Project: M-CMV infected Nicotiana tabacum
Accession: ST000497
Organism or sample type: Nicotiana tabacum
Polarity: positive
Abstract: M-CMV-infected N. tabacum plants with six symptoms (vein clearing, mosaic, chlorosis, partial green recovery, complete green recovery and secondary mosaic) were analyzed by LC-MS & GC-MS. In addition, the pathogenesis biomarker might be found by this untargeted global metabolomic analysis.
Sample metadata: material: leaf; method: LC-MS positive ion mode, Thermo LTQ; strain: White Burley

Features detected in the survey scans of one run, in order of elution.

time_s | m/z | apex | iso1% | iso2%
324 | 383.4 | 1.8e4 | - | -
324 | 923.8 | 1.7e4 | - | -
324 | 979.8 | 1.6e4 | - | -
324 | 854.0 | 8.4e4 | - | -
324 | 717.6 | 6.9e4 | 52 | -
324 | 578.5 | 6.8e4 | - | -
324 | 577.7 | 6.8e4 | 27 | -
324 | 312.3 | 3.9e4 | - | -
324 | 906.4 | 3.4e4 | - | -
324 | 880.3 | 3.2e4 | - | -
324 | 206.2 | 2.4e4 | - | -
324 | 814.3 | 2.2e4 | - | -
324 | 233.3 | 2.2e4 | - | -
324 | 970.0 | 2.0e4 | - | -
324 | 832.8 | 2.0e4 | - | -
324 | 712.5 | 1.9e4 | - | -
324 | 837.6 | 1.9e4 | - | -
324 | 392.3 | 1.7e4 | - | -
324 | 407.3 | 1.7e4 | - | -
325 | 859.7 | 6.3e4 | - | -
325 | 645.5 | 4.8e4 | - | -
325 | 878.2 | 4.3e4 | - | -
325 | 105.2 | 4.0e4 | - | -
325 | 791.6 | 3.6e4 | - | -
325 | 587.3 | 2.9e4 | - | -
325 | 231.3 | 2.9e4 | - | -
325 | 644.6 | 2.0e4 | - | -
325 | 575.5 | 1.9e4 | - | -
325 | 953.6 | 1.8e4 | - | -
325 | 681.2 | 1.7e4 | - | -
325 | 774.7 | 1.6e4 | - | -
325 | 627.3 | 3.6e4 | - | -
325 | 595.8 | 1.6e4 | - | -
326 | 479.7 | 5.2e4 | - | -
326 | 602.4 | 2.6e4 | - | -
326 | 609.5 | 2.2e4 | - | -
326 | 481.4 | 2.0e4 | - | -
326 | 713.3 | 1.6e4 | - | -
326 | 518.5 | 4.2e4 | 44 | 22
326 | 883.7 | 2.8e4 | - | -
326 | 949.2 | 2.2e4 | 65 | -
326 | 650.5 | 2.1e4 | 62 | -
326 | 409.2 | 2.0e4 | - | -
326 | 394.4 | 2.0e4 | - | -
326 | 620.6 | 1.8e4 | - | -
326 | 663.7 | 1.6e4 | - | -
326 | 743.8 | 1.6e4 | - | -
326 | 979.2 | 1.6e4 | - | -
326 | 345.4 | 7.8e4 | - | -
326 | 300.2 | 6.7e4 | - | -
326 | 647.9 | 3.7e4 | - | -
326 | 901.6 | 3.5e4 | - | -
326 | 819.7 | 2.4e4 | - | -
326 | 876.9 | 2.4e4 | - | -
326 | 945.7 | 2.3e4 | 79 | -
326 | 617.8 | 2.2e4 | - | -
326 | 395.4 | 2.1e4 | - | -
326 | 953.1 | 1.6e4 | - | -
326 | 915.7 | 1.5e4 | 68 | -
327 | 907.8 | 7.2e4 | 55 | -
327 | 860.7 | 3.9e4 | 71 | -
327 | 670.8 | 2.7e4 | - | -
327 | 999.3 | 2.1e4 | - | -
327 | 876.0 | 2.1e4 | - | -
327 | 991.6 | 1.8e4 | - | -
327 | 941.9 | 1.8e4 | - | -
327 | 850.8 | 1.8e4 | - | -
327 | 974.8 | 1.7e4 | - | -
327 | 563.7 | 1.7e4 | - | -
327 | 981.6 | 1.6e4 | - | -
327 | 995.3 | 1.6e4 | - | -
327 | 737.8 | 1.6e4 | - | -
327 | 319.4 | 6.4e4 | - | -
327 | 298.4 | 4.3e4 | - | -
327 | 882.7 | 4.1e4 | - | -
327 | 315.2 | 3.9e4 | - | -
327 | 927.8 | 3.6e4 | - | -
327 | 320.3 | 2.8e4 | - | -
327 | 348.3 | 2.1e4 | - | -
327 | 797.7 | 1.8e4 | - | -
327 | 668.3 | 1.7e4 | - | -
327 | 642.6 | 1.7e4 | - | -
327 | 829.8 | 1.6e4 | - | -
327 | 891.7 | 1.5e4 | - | -
328 | 648.5 | 6.7e4 | - | -
328 | 518.6 | 4.7e4 | - | -
328 | 795.7 | 3.7e4 | - | -
328 | 706.7 | 3.1e4 | 51 | -
328 | 540.6 | 2.6e4 | - | -
328 | 766.8 | 2.3e4 | - | -
328 | 855.6 | 2.3e4 | - | -
328 | 907.0 | 2.3e4 | - | -
328 | 813.6 | 1.8e4 | - | -
328 | 332.2 | 4.7e4 | - | -
328 | 878.0 | 3.6e4 | - | -
328 | 913.4 | 3.4e4 | - | -
328 | 717.6 | 3.4e4 | - | -
328 | 671.9 | 2.9e4 | - | -
328 | 719.7 | 2.7e4 | - | -
328 | 917.8 | 2.6e4 | - | -
328 | 954.2 | 2.1e4 | - | -
328 | 977.7 | 2.0e4 | - | -
329 | 299.3 | 4.2e4 | - | -
329 | 390.5 | 2.1e4 | - | -
329 | 624.6 | 1.9e4 | - | -
329 | 321.4 | 6.6e4 | - | -
329 | 397.1 | 6.1e4 | - | -
329 | 627.1 | 4.7e4 | 44 | -
329 | 601.4 | 4.3e4 | - | -
329 | 931.1 | 3.1e4 | - | -
329 | 338.4 | 2.8e4 | - | -
329 | 633.6 | 2.7e4 | - | -
329 | 607.1 | 2.4e4 | - | -
329 | 612.4 | 1.6e4 | - | -
329 | 629.3 | 8.4e4 | 47 | -
329 | 602.3 | 5.5e4 | - | -
329 | 631.0 | 4.1e4 | - | -
329 | 558.7 | 3.8e4 | - | -
329 | 762.8 | 1.8e4 | - | -
329 | 598.9 | 1.7e4 | - | -
329 | 611.3 | 1.7e4 | - | -
329 | 179.2 | 1.7e4 | - | -
329 | 406.2 | 1.6e4 | - | -
330 | 302.2 | 5.1e4 | - | -
330 | 882.0 | 2.9e4 | - | -
330 | 922.8 | 2.3e4 | - | -
330 | 975.7 | 2.2e4 | - | -
330 | 695.8 | 2.1e4 | - | -
330 | 952.7 | 1.9e4 | - | -
330 | 608.1 | 1.8e4 | - | -
330 | 730.4 | 2.7e4 | - | -
330 | 878.5 | 2.6e4 | - | -
330 | 619.5 | 2.4e4 | - | -
330 | 646.6 | 2.2e4 | - | -
330 | 328.4 | 1.9e4 | - | -
330 | 615.5 | 1.7e4 | - | -
330 | 294.5 | 1.7e4 | - | -
330 | 924.5 | 1.7e4 | 89 | -
330 | 793.6 | 1.6e4 | - | -
331 | 318.2 | 7.2e4 | - | -
331 | 542.5 | 7.1e4 | - | -
331 | 740.5 | 3.9e4 | 63 | -
331 | 478.4 | 3.5e4 | 37 | -
331 | 640.5 | 3.3e4 | 49 | -
331 | 722.6 | 2.8e4 | - | -
331 | 840.5 | 2.0e4 | - | -
331 | 950.7 | 2.0e4 | - | -
331 | 777.8 | 1.6e4 | - | -
331 | 938.0 | 1.6e4 | - | -
331 | 899.7 | 1.6e4 | - | -
331 | 964.8 | 1.6e4 | - | -
331 | 554.1 | 6.0e4 | - | -
331 | 555.1 | 4.4e4 | - | -
331 | 384.3 | 4.0e4 | - | -
331 | 862.6 | 2.8e4 | - | -
331 | 659.5 | 2.8e4 | - | -
331 | 656.3 | 2.7e4 | - | -
331 | 739.8 | 2.6e4 | - | -
331 | 393.4 | 1.9e4 | - | -
331 | 639.7 | 1.8e4 | - | -
331 | 685.2 | 1.6e4 | - | -
331 | 933.8 | 6.7e4 | 50 | -
331 | 679.7 | 3.0e4 | 52 | -
331 | 909.0 | 2.8e4 | - | -
331 | 480.2 | 2.7e4 | - | -
331 | 955.8 | 2.5e4 | - | -
331 | 445.5 | 2.2e4 | 36 | -
331 | 683.8 | 2.2e4 | - | -
331 | 884.7 | 2.0e4 | - | -
331 | 650.8 | 1.8e4 | - | -
331 | 921.9 | 1.7e4 | - | -
331 | 462.2 | 1.7e4 | - | -
331 | 773.8 | 1.7e4 | - | -
331 | 362.3 | 1.7e4 | - | -
332 | 723.7 | 5.9e4 | 22 | -
332 | 671.8 | 5.5e4 | - | -
332 | 677.6 | 5.4e4 | - | -
332 | 847.8 | 4.3e4 | - | -
332 | 634.7 | 4.2e4 | - | -
332 | 699.3 | 3.7e4 | - | -
332 | 423.4 | 3.3e4 | 46 | -
332 | 590.6 | 3.2e4 | 37 | -
332 | 767.7 | 2.7e4 | - | -
332 | 502.5 | 2.5e4 | - | -
332 | 458.5 | 1.8e4 | - | -
332 | 891.8 | 1.6e4 | - | -
332 | 197.2 | 1.6e4 | - | -
332 | 370.3 | 6.8e4 | - | -
332 | 930.6 | 3.7e4 | - | -
332 | 718.6 | 2.4e4 | - | -
332 | 228.3 | 2.2e4 | - | -
332 | 270.6 | 1.9e4 | - | -
332 | 973.3 | 1.7e4 | - | -
333 | 837.4 | 4.7e4 | - | -
333 | 542.6 | 4.4e4 | - | -
333 | 585.5 | 2.2e4 | 58 | -
333 | 954.8 | 1.9e4 | - | -
333 | 715.9 | 1.8e4 | - | -
333 | 981.1 | 1.6e4 | - | -
333 | 838.5 | 4.5e4 | - | -
333 | 729.9 | 3.0e4 | - | -
333 | 288.2 | 2.9e4 | - | -
333 | 172.2 | 2.5e4 | - | -
333 | 836.6 | 2.4e4 | - | -
334 | 809.3 | 1.9e4 | - | -
334 | 623.4 | 1.7e4 | - | -
334 | 691.5 | 1.6e4 | - | -
334 | 374.4 | 1.5e4 | - | -
334 | 375.3 | 3.4e4 | - | -
334 | 299.4 | 3.4e4 | - | -
334 | 352.5 | 3.3e4 | - | -
334 | 672.5 | 3.0e4 | 46 | -
334 | 353.5 | 2.0e4 | - | -
334 | 344.3 | 1.5e4 | - | -
334 | 713.0 | 2.6e4 | - | -
334 | 730.7 | 1.9e4 | - | -
334 | 341.4 | 1.7e4 | - | -
334 | 920.3 | 1.6e4 | - | -
335 | 300.6 | 2.6e4 | - | -
335 | 950.7 | 1.9e4 | - | -
335 | 903.8 | 7.4e4 | - | -
335 | 881.8 | 4.7e4 | - | -
335 | 760.3 | 3.7e4 | 56 | -
335 | 762.5 | 2.7e4 | - | -
335 | 719.7 | 2.0e4 | - | -
335 | 893.0 | 1.9e4 | - | -
335 | 160.3 | 1.9e4 | - | -
335 | 999.0 | 1.8e4 | - | -
335 | 985.8 | 1.7e4 | - | -
335 | 943.8 | 1.6e4 | - | -
336 | 271.4 | 7.8e4 | - | -
336 | 885.8 | 6.0e4 | - | -
336 | 272.3 | 5.1e4 | - | -
336 | 801.8 | 4.7e4 | 54 | -
336 | 255.2 | 2.7e4 | - | -
336 | 742.4 | 1.7e4 | - | -
336 | 713.8 | 1.6e4 | - | -
336 | 758.2 | 6.2e4 | 68 | -
336 | 697.7 | 5.3e4 | - | -
336 | 843.8 | 4.7e4 | 63 | -
336 | 671.5 | 4.6e4 | 47 | 22
336 | 928.6 | 4.3e4 | - | -
336 | 717.8 | 4.1e4 | - | -
336 | 832.8 | 4.0e4 | 68 | -
336 | 845.8 | 3.9e4 | 75 | -
336 | 861.8 | 3.6e4 | - | -
336 | 600.6 | 2.8e4 | - | -
336 | 522.6 | 2.7e4 | - | -
336 | 817.8 | 2.6e4 | 71 | -
336 | 914.7 | 2.6e4 | 84 | -
336 | 820.8 | 2.3e4 | - | -
336 | 644.6 | 2.3e4 | - | -
336 | 825.8 | 2.2e4 | - | -
336 | 983.9 | 2.2e4 | 69 | -
336 | 857.8 | 2.2e4 | - | -
336 | 892.7 | 2.1e4 | - | -
336 | 893.9 | 2.1e4 | - | -
336 | 693.8 | 2.1e4 | - | -
336 | 796.7 | 2.1e4 | - | -
336 | 982.7 | 2.0e4 | - | -
336 | 924.8 | 1.7e4 | - | -
336 | 979.2 | 1.7e4 | - | -
336 | 666.6 | 1.5e4 | - | -
337 | 909.8 | 8.6e4 | - | -
337 | 911.9 | 7.8e4 | - | -
337 | 853.9 | 6.9e4 | 52 | 30
337 | 259.3 | 6.9e4 | 16 | -
337 | 327.3 | 5.6e4 | - | -
337 | 308.3 | 5.6e4 | - | -
337 | 863.9 | 4.9e4 | 82 | -
337 | 704.9 | 4.7e4 | - | -
337 | 544.5 | 4.6e4 | - | -
337 | 859.9 | 4.6e4 | - | -
337 | 835.9 | 4.4e4 | 82 | -
337 | 627.9 | 4.0e4 | - | -
337 | 928.1 | 4.0e4 | - | -
337 | 337.4 | 4.0e4 | - | -
337 | 907.8 | 3.8e4 | - | -
337 | 335.2 | 3.8e4 | - | -
337 | 927.0 | 3.8e4 | - | -
337 | 839.7 | 3.6e4 | 77 | -
337 | 721.8 | 3.5e4 | 55 | -
337 | 629.0 | 3.3e4 | 44 | -
337 | 906.8 | 3.1e4 | - | -
337 | 898.8 | 3.1e4 | - | -
337 | 892.1 | 3.0e4 | - | -
337 | 814.6 | 3.0e4 | - | -
337 | 645.6 | 3.0e4 | - | -
337 | 717.1 | 2.9e4 | - | -
337 | 512.6 | 2.9e4 | - | -
337 | 799.8 | 2.7e4 | - | -
337 | 695.9 | 2.5e4 | - | -
337 | 884.7 | 2.5e4 | - | -
337 | 315.2 | 2.5e4 | - | -
337 | 313.4 | 2.4e4 | - | -
337 | 368.6 | 2.4e4 | - | -
337 | 987.8 | 2.3e4 | 52 | -
337 | 983.6 | 2.2e4 | 69 | -
337 | 917.9 | 2.2e4 | - | -
337 | 556.5 | 2.1e4 | - | -
337 | 663.7 | 2.1e4 | - | -
337 | 776.3 | 2.1e4 | - | -
337 | 999.6 | 2.0e4 | - | -
337 | 858.7 | 2.0e4 | - | -
337 | 725.8 | 1.9e4 | - | -
337 | 642.0 | 1.8e4 | - | -
337 | 735.9 | 1.8e4 | - | -
337 | 919.9 | 1.8e4 | 81 | -
337 | 941.6 | 1.6e4 | - | -
337 | 343.5 | 1.6e4 | - | -
337 | 973.7 | 1.6e4 | - | -
337 | 715.6 | 1.6e4 | - | -
337 | 708.2 | 1.6e4 | - | -
337 | 584.2 | 1.6e4 | - | -
337 | 463.5 | 1.6e4 | - | -
337 | 871.9 | 1.5e4 | - | -
337 | 900.9 | 7.9e4 | - | -
337 | 827.8 | 7.4e4 | - | -
337 | 874.9 | 6.6e4 | 87 | -
337 | 789.6 | 6.0e4 | - | -
337 | 346.3 | 4.9e4 | - | -
337 | 834.8 | 4.8e4 | - | -
337 | 373.4 | 4.8e4 | - | -
337 | 351.5 | 4.5e4 | - | -
337 | 852.8 | 4.5e4 | - | -
337 | 865.9 | 4.1e4 | 77 | -
337 | 309.3 | 4.1e4 | - | -
337 | 791.6 | 4.0e4 | - | -
337 | 711.8 | 3.4e4 | - | -
337 | 900.0 | 3.3e4 | - | -
337 | 122.2 | 3.1e4 | - | -
337 | 862.4 | 3.1e4 | - | -
337 | 810.6 | 3.0e4 | - | -
337 | 429.4 | 3.0e4 | - | -
337 | 887.8 | 2.8e4 | - | -
337 | 763.7 | 2.8e4 | - | -
337 | 826.0 | 2.7e4 | 76 | -
337 | 821.8 | 2.7e4 | 58 | -
337 | 468.5 | 2.5e4 | 44 | -
337 | 787.9 | 2.4e4 | - | -
337 | 823.7 | 2.1e4 | - | -
337 | 981.7 | 2.0e4 | - | -
337 | 896.7 | 1.9e4 | 62 | -
337 | 816.6 | 1.8e4 | - | -
337 | 793.5 | 1.7e4 | - | -
337 | 872.8 | 1.7e4 | - | -
337 | 778.7 | 1.6e4 | - | -
337 | 749.9 | 1.6e4 | - | -
338 | 991.8 | 6.0e4 | 63 | -
338 | 292.2 | 5.2e4 | - | -
338 | 880.7 | 4.9e4 | - | -
338 | 377.5 | 4.7e4 | 38 | -
338 | 380.3 | 3.9e4 | 26 | -
338 | 424.3 | 3.3e4 | - | -
338 | 385.5 | 3.2e4 | - | -
338 | 371.6 | 3.1e4 | - | -
338 | 926.7 | 2.7e4 | - | -
338 | 297.3 | 2.7e4 | - | -
338 | 824.8 | 2.3e4 | - | -
338 | 949.7 | 2.2e4 | - | -
338 | 987.3 | 2.0e4 | - | -
338 | 336.3 | 4.8e4 | - | -
338 | 906.0 | 3.6e4 | - | -
338 | 476.4 | 2.8e4 | - | -
339 | 706.9 | 7.0e4 | - | -
339 | 330.2 | 3.5e4 | - | -
339 | 731.6 | 5.0e4 | 36 | -
339 | 270.4 | 4.9e4 | - | -
339 | 443.6 | 3.8e4 | - | -
339 | 613.7 | 3.7e4 | 50 | -
339 | 394.3 | 1.7e4 | - | -
339 | 95.2 | 4.1e4 | - | -
339 | 427.3 | 3.4e4 | 33 | -
339 | 743.7 | 3.3e4 | 58 | -
339 | 842.7 | 3.0e4 | - | -
339 | 522.7 | 2.5e4 | - | -
339 | 449.6 | 2.3e4 | - | -
339 | 350.4 | 2.2e4 | - | -
339 | 738.1 | 1.8e4 | - | -
340 | 372.3 | 8.0e4 | - | -
340 | 872.5 | 2.0e4 | - | -
340 | 538.2 | 7.4e4 | 38 | -
340 | 272.3 | 4.0e4 | - | -
340 | 870.8 | 2.0e4 | - | -
340 | 723.7 | 1.8e4 | - | -
340 | 884.2 | 1.8e4 | - | -
340 | 804.8 | 1.7e4 | - | -
341 | 294.9 | 2.2e4 | - | -
341 | 668.3 | 2.1e4 | - | -
341 | 864.6 | 1.9e4 | - | -
341 | 903.2 | 3.9e4 | - | -
341 | 859.7 | 3.6e4 | - | -
341 | 979.9 | 2.6e4 | - | -
341 | 989.7 | 2.4e4 | - | -
341 | 915.7 | 1.7e4 | - | -
342 | 792.4 | 6.0e4 | 71 | -
342 | 879.8 | 5.5e4 | - | -
342 | 951.8 | 2.0e4 | - | -
342 | 800.8 | 1.6e4 | - | -
342 | 730.3 | 1.6e4 | - | -
